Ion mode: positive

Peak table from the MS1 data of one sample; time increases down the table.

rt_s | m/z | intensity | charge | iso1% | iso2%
473 | 110.022 | 2.7e1 | - | - | -
473 | 679.260 | 8.1e0 | - | - | -
473 | 129.952 | 3.0e0 | - | - | -
473 | 257.232 | 2.4e1 | - | - | -
473 | 602.363 | 1.3e1 | - | - | -
473 | 641.250 | 1.0e1 | - | - | -
473 | 642.277 | 3.8e0 | - | - | -
474 | 110.523 | 5.1e0 | - | - | -
474 | 532.309 | 1.2e1 | - | - | -
474 | 113.014 | 9.0e0 | - | - | -
474 | 109.028 | 2.0e0 | - | - | -
475 | 146.984 | 4.1e0 | - | - | -
475 | 125.968 | 4.1e0 | - | - | -
475 | 158.003 | 2.1e1 | - | - | -
475 | 485.288 | 8.1e0 | - | - | -
475 | 112.521 | 7.1e0 | - | - | -
475 | 486.286 | 6.1e0 | - | - | -
475 | 102.012 | 3.9e0 | - | - | -
476 | 156.967 | 1.1e1 | - | - | -
476 | 111.523 | 2.2e1 | - | - | -
477 | 111.988 | 2.4e1 | - | - | -
477 | 609.284 | 5.1e0 | - | - | -
477 | 161.132 | 4.1e0 | - | - | -
477 | 199.185 | 2.0e0 | - | - | -
477 | 199.996 | 5.1e0 | - | - | -
478 | 110.020 | 2.5e1 | - | - | -
478 | 101.075 | 3.0e0 | - | - | -
478 | 182.194 | 3.0e0 | - | - | -
479 | 158.007 | 1.9e1 | - | - | -
479 | 143.963 | 1.2e1 | - | - | -
479 | 145.966 | 4.1e0 | - | - | -
479 | 127.042 | 4.1e0 | - | - | -
479 | 145.933 | 1.8e1 | - | - | -
480 | 171.995 | 1.8e1 | - | - | -
480 | 130.007 | 7.1e0 | - | - | -
480 | 320.135 | 2.0e0 | - | - | -
481 | 112.960 | 1.3e1 | - | - | -
481 | 258.899 | 9.1e0 | - | - | -
481 | 283.251 | 7.1e0 | - | - | -
482 | 143.044 | 3.0e0 | - | - | -
482 | 125.979 | 5.5e0 | - | - | -
483 | 102.014 | 8.1e0 | - | - | -
483 | 568.322 | 1.1e1 | - | - | -
483 | 100.013 | 5.1e0 | - | - | -
483 | 223.984 | 3.0e0 | - | - | -
484 | 115.970 | 2.2e1 | - | - | -
484 | 100.511 | 1.8e1 | - | - | -
484 | 171.998 | 1.1e1 | - | - | -
484 | 143.050 | 4.1e0 | - | - | -
485 | 526.703 | 2.0e0 | - | - | -
485 | 137.987 | 5.1e0 | - | - | -
486 | 139.993 | 1.8e1 | - | - | -
486 | 169.981 | 1.6e1 | - | - | -
486 | 276.893 | 3.0e0 | - | - | -
486 | 114.976 | 1.2e1 | - | - | -
487 | 110.024 | 2.5e1 | - | - | -
487 | 149.021 | 6.1e0 | - | - | -
487 | 275.896 | 6.1e0 | - | - | -
487 | 111.988 | 2.3e1 | - | - | -
487 | 153.986 | 8.1e0 | - | - | -
488 | 102.124 | 5.1e0 | - | - | -
489 | 182.992 | 1.6e1 | - | - | -
489 | 145.936 | 1.5e1 | - | - | -
489 | 158.002 | 1.4e1 | - | - | -
489 | 178.997 | 6.1e0 | - | - | -
489 | 112.020 | 3.5e1 | - | - | -
489 | 124.961 | 3.0e0 | - | - | -
490 | 101.011 | 5.1e0 | - | - | -
490 | 101.070 | 4.1e0 | - | - | -
490 | 159.967 | 1.7e1 | - | - | -
491 | 165.994 | 5.7e0 | - | - | -
491 | 114.970 | 1.2e1 | - | - | -
491 | 102.094 | 8.1e0 | - | - | -
491 | 112.518 | 8.1e0 | - | - | -
491 | 117.963 | 6.4e0 | - | - | -
491 | 282.901 | 5.1e0 | - | - | -
492 | 140.996 | 1.5e1 | - | - | -
493 | 111.986 | 2.2e1 | - | - | -
493 | 169.978 | 1.6e1 | - | - | -
493 | 100.014 | 7.1e0 | - | - | -
494 | 130.009 | 5.1e0 | - | - | -
494 | 258.894 | 1.4e1 | - | - | -
494 | 102.136 | 4.1e0 | - | - | -
495 | 243.882 | 5.1e0 | - | - | -
495 | 101.075 | 4.1e0 | - | - | -
495 | 115.969 | 1.5e1 | - | - | -
496 | 236.944 | 6.1e0 | - | - | -
496 | 204.970 | 5.1e0 | - | - | -
496 | 170.980 | 2.0e0 | - | - | -
497 | 113.018 | 9.0e0 | - | - | -
497 | 228.200 | 2.7e1 | - | - | -
498 | 228.193 | 2.1e1 | - | - | -
498 | 130.004 | 9.5e0 | - | - | -
498 | 201.023 | 6.1e0 | - | - | -
498 | 100.510 | 1.9e1 | - | - | -
498 | 102.035 | 9.4e0 | - | - | -
499 | 182.988 | 1.6e1 | - | - | -
499 | 187.969 | 5.1e0 | - | - | -
499 | 453.790 | 3.0e0 | - | - | -
499 | 128.032 | 2.0e0 | - | - | -
